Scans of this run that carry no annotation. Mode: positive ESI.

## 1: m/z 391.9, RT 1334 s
s [20-100%]: 149.0 166.7 260.4 278.7. m [5-20%]: 180.7.

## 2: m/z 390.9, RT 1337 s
s [20-100%]: 149.0 166.7 278.7. m [5-20%]: 260.4. w [0-5%]: 163.0.

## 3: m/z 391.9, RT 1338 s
s [20-100%]: 149.0 166.7 260.4 278.7.

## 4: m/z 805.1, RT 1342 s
s [20-100%]: 413.1 414.1. m [5-20%]: 412.5 610.1 747.8.

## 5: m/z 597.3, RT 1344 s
s [20-100%]: 354.6 579.2. m [5-20%]: 193.6 242.6 249.4 386.1 410.7 416.8 448.4 466.9 495.6 497.7 498.6 499.7 541.0. w [0-5%]: 215.1 298.7 359.9 361.8 417.7 491.1 574.6.

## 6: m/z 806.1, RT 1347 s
s [20-100%]: 413.0 414.0 415.1. m [5-20%]: 274.1 369.5 679.5 759.0 760.2. w [0-5%]: 625.4.

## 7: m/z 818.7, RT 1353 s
s [20-100%]: 250.4 399.9 563.4 612.5 621.9. m [5-20%]: 573.4 669.4 742.9 786.6 800.1.

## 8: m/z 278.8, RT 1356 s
s [20-100%]: 166.8. m [5-20%]: 149.1 209.8.

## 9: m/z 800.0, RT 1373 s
s [20-100%]: 426.6 538.2 558.2 652.4 773.3 783.6 784.3 800.3.

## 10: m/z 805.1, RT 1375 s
s [20-100%]: 413.1 414.0. m [5-20%]: 530.4 787.0. w [0-5%]: 777.1.

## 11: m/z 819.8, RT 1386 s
s [20-100%]: 269.6 366.2 397.3 422.9 471.1 592.3 730.7 734.0 744.2 772.6 783.3. m [5-20%]: 306.6 317.3 354.9 371.0 412.7 428.9 606.1 624.3 679.4 757.3 803.1 819.7.

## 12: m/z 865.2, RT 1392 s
s [20-100%]: 334.6 380.4 475.0 492.2 505.7 506.5. m [5-20%]: 348.6 350.7 351.4 352.4 365.9 366.7 490.7 706.9. w [0-5%]: 273.1 316.8 394.4 488.8 502.7 504.9.

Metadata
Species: Pseudomonas aeruginosa
Instrument: LCQ Advantage
This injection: treatment: untreated; strain: PA14
Project: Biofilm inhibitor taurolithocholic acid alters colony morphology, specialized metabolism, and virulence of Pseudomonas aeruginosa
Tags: Bile acids, biofilms, taurolithocholic acid
MassIVE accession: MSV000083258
